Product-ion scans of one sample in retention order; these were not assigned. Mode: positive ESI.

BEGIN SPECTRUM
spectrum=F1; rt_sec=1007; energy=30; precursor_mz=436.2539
mz | height
---: | ---:
54.0528 | 15
149.0227 | 100
167.0342 | 32
182.8565 | 16
END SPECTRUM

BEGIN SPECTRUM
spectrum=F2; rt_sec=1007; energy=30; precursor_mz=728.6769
mz | height
---: | ---:
106.8590 | 74
131.0850 | 100
152.1892 | 72
337.2761 | 88
409.3300 | 99
END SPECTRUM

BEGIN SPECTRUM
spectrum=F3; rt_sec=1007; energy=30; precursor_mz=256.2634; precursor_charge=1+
mz | height
---: | ---:
183.2805 | 14
256.2625 | 100
END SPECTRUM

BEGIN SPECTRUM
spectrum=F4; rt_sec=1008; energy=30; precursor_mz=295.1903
mz | height
---: | ---:
50.4510 | 100
183.0395 | 70
185.3557 | 73
228.5169 | 80
268.2251 | 77
END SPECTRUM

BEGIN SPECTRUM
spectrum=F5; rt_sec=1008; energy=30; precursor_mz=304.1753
mz | height
---: | ---:
50.7850 | 98
61.7985 | 91
160.4120 | 100
END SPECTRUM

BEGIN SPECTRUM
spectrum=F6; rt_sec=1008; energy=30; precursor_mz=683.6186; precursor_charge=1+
mz | height
---: | ---:
79.8989 | 100
113.0588 | 91
END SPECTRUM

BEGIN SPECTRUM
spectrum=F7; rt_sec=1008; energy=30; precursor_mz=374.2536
mz | height
---: | ---:
83.1063 | 100
100.0953 | 88
116.9385 | 85
134.0237 | 85
137.0915 | 89
END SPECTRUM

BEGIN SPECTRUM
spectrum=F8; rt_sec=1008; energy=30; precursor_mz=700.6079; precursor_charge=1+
mz | height
---: | ---:
109.0301 | 54
109.0396 | 60
113.0598 | 100
132.0104 | 68
253.7123 | 67
522.8321 | 58
END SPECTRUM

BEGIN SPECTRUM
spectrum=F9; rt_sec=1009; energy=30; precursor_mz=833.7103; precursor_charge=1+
mz | height
---: | ---:
91.8657 | 5
102.1274 | 100
184.0736 | 8
206.9305 | 4
279.9279 | 4
344.1781 | 4
366.1607 | 4
371.7326 | 4
398.3713 | 4
591.5693 | 33
END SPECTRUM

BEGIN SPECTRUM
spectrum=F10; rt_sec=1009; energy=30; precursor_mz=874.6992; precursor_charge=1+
mz | height
---: | ---:
184.0729 | 100
185.0784 | 5
218.0868 | 4
219.1263 | 3
299.8243 | 3
397.1334 | 3
579.9352 | 4
666.1279 | 4
816.6417 | 6
END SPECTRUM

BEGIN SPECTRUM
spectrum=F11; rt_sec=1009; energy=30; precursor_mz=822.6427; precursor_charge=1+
mz | height
---: | ---:
184.0731 | 80
185.0767 | 28
186.0766 | 22
187.0820 | 5
598.9115 | 4
822.6412 | 100
END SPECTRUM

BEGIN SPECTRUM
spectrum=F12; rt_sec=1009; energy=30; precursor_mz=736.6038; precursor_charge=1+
mz | height
---: | ---:
85.1013 | 59
86.1045 | 22
188.8740 | 19
593.5804 | 32
594.5807 | 62
595.5867 | 100
END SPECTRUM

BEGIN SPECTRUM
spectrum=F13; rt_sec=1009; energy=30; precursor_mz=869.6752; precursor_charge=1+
mz | height
---: | ---:
123.6511 | 87
201.0323 | 79
267.0488 | 79
334.5193 | 100
337.4248 | 85
342.8666 | 84
END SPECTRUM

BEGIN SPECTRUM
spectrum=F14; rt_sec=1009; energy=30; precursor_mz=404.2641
mz | height
---: | ---:
88.1118 | 100
135.8951 | 100
181.1949 | 84
314.9648 | 91
END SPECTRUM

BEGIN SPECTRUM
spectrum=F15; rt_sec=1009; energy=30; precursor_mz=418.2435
mz | height
---: | ---:
52.1088 | 81
60.3573 | 100
73.3284 | 81
121.7103 | 81
206.2479 | 76
218.0580 | 85
246.5921 | 77
264.6094 | 65
280.1751 | 85
END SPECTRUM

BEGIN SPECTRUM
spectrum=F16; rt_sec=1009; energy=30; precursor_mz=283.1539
mz | height
---: | ---:
69.9503 | 100
136.5343 | 89
235.1771 | 93
265.3480 | 100
END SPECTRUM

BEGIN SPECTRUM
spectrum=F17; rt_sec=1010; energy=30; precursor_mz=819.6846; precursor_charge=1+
mz | height
---: | ---:
86.0962 | 4
124.9996 | 2
184.0731 | 100
185.0765 | 29
186.0776 | 18
END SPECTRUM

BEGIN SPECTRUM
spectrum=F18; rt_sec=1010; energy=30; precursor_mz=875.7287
mz | height
---: | ---:
184.0732 | 100
185.0768 | 8
201.7962 | 3
315.2866 | 4
798.1392 | 4
817.6718 | 7
END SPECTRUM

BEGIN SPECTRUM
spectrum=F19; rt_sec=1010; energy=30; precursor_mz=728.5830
mz | height
---: | ---:
95.0856 | 31
131.0854 | 39
145.0997 | 30
159.1007 | 40
201.1637 | 40
217.8499 | 34
409.3313 | 100
END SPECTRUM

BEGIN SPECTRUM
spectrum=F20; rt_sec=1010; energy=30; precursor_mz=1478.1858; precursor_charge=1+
mz | height
---: | ---:
184.0736 | 100
187.2082 | 42
312.3616 | 46
362.2625 | 43
403.7496 | 40
466.8259 | 38
591.5703 | 47
END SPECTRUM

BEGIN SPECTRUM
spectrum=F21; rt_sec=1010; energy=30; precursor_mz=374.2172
mz | height
---: | ---:
56.8807 | 80
62.6052 | 76
99.5637 | 100
113.0598 | 98
149.8218 | 81
END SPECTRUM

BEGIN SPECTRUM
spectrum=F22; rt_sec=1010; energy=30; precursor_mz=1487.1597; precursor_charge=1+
mz | height
---: | ---:
164.0086 | 41
184.0734 | 22
358.7149 | 10
365.3065 | 28
393.4721 | 12
591.5705 | 100
592.5759 | 31
613.5479 | 11
711.5292 | 63
712.5346 | 46
754.5664 | 67
755.5709 | 64
798.1614 | 11
1199.2682 | 12
1481.6567 | 12
END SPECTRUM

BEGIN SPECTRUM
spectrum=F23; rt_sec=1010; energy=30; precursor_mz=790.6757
mz | height
---: | ---:
86.0962 | 3
184.0732 | 100
185.0764 | 2
END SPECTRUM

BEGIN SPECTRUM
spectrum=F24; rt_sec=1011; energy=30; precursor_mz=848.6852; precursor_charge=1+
mz | height
---: | ---:
164.4965 | 5
184.0732 | 100
193.8367 | 4
659.5306 | 4
END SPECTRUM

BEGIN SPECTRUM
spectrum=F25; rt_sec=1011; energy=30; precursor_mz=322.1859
mz | height
---: | ---:
61.1758 | 73
108.4493 | 85
124.3618 | 77
265.3268 | 100
END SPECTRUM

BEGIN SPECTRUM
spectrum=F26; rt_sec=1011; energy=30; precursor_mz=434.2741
mz | height
---: | ---:
67.6727 | 95
79.6744 | 100
84.6252 | 98
87.2034 | 96
90.9930 | 88
END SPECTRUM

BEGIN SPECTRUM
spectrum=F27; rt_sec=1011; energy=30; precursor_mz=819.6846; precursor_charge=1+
mz | height
---: | ---:
86.0963 | 3
184.0731 | 100
185.0765 | 31
186.0778 | 28
187.0802 | 5
END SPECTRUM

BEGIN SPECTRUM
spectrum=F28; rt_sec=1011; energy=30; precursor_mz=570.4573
mz | height
---: | ---:
89.0596 | 100
122.0814 | 17
133.0856 | 78
177.1120 | 24
END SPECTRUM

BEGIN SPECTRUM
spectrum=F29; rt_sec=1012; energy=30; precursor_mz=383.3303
mz | height
---: | ---:
63.0894 | 25
76.0568 | 19
88.1114 | 20
383.3290 | 100
END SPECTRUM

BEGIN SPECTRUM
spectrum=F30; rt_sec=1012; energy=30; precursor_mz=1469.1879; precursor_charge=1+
mz | height
---: | ---:
169.5289 | 60
183.9973 | 48
184.0743 | 100
186.4156 | 54
594.5847 | 52
END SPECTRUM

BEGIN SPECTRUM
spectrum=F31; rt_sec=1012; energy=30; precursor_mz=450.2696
mz | height
---: | ---:
59.0603 | 100
85.8847 | 84
97.0639 | 89
430.8387 | 87
END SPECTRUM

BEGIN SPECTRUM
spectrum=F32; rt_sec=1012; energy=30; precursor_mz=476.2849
mz | height
---: | ---:
53.5775 | 90
72.7624 | 100
107.3708 | 94
END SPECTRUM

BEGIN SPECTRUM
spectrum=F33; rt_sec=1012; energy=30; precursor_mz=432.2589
mz | height
---: | ---:
54.0001 | 64
59.9475 | 55
59.9521 | 53
88.1118 | 100
159.0644 | 62
165.0645 | 50
235.9105 | 54
END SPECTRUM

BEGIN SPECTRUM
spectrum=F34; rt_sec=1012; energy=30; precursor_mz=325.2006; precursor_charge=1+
mz | height
---: | ---:
55.7985 | 88
62.8259 | 96
183.4174 | 97
208.6827 | 100
END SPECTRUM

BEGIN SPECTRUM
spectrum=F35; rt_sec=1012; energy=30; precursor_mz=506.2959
mz | height
---: | ---:
88.1119 | 100
100.7895 | 76
123.4418 | 77
192.5868 | 75
261.2762 | 68
384.3218 | 72
END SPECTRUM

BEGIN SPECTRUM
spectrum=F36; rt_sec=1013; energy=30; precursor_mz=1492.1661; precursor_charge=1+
mz | height
---: | ---:
184.0737 | 25
245.9524 | 13
321.0090 | 13
591.5687 | 88
592.5746 | 55
619.5670 | 100
620.5663 | 71
END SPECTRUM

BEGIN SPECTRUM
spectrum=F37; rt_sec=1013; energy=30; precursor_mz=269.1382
mz | height
---: | ---:
61.9586 | 100
66.0812 | 95
123.0409 | 88
171.1870 | 98
END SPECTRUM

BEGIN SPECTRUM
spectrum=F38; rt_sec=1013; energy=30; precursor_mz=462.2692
mz | height
---: | ---:
131.8440 | 86
148.8725 | 80
313.2791 | 100
372.3687 | 80
END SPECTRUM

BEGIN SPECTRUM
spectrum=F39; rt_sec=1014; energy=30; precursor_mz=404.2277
mz | height
---: | ---:
59.0606 | 39
88.1120 | 100
102.1261 | 41
END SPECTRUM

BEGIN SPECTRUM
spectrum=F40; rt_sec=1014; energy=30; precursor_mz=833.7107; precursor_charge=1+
mz | height
---: | ---:
102.1275 | 19
184.0735 | 5
238.2530 | 3
250.2517 | 18
251.2593 | 4
252.2401 | 5
268.2634 | 47
269.2663 | 19
272.7283 | 2
286.2737 | 17
287.2782 | 7
304.2856 | 3
384.3834 | 4
385.3907 | 3
560.4488 | 2
591.5765 | 6
617.6055 | 7
619.5924 | 2
634.6111 | 5
635.6152 | 23
636.6196 | 3
652.6224 | 24
653.6266 | 100
654.6332 | 8
670.6366 | 3
671.6361 | 11
END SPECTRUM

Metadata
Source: Caenorhabditis elegans
Acquired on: Thermo Orbitrap ID-X Tribrid
Material: whole worms (day 1 adults)
Time: day 1 adult
Method: positive mode lipidomics, C18
Genotype: wild type
Medium: NGM plates with OP50, 51 mM NaCl
Sample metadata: sample source: C.Elegans tissue
Project: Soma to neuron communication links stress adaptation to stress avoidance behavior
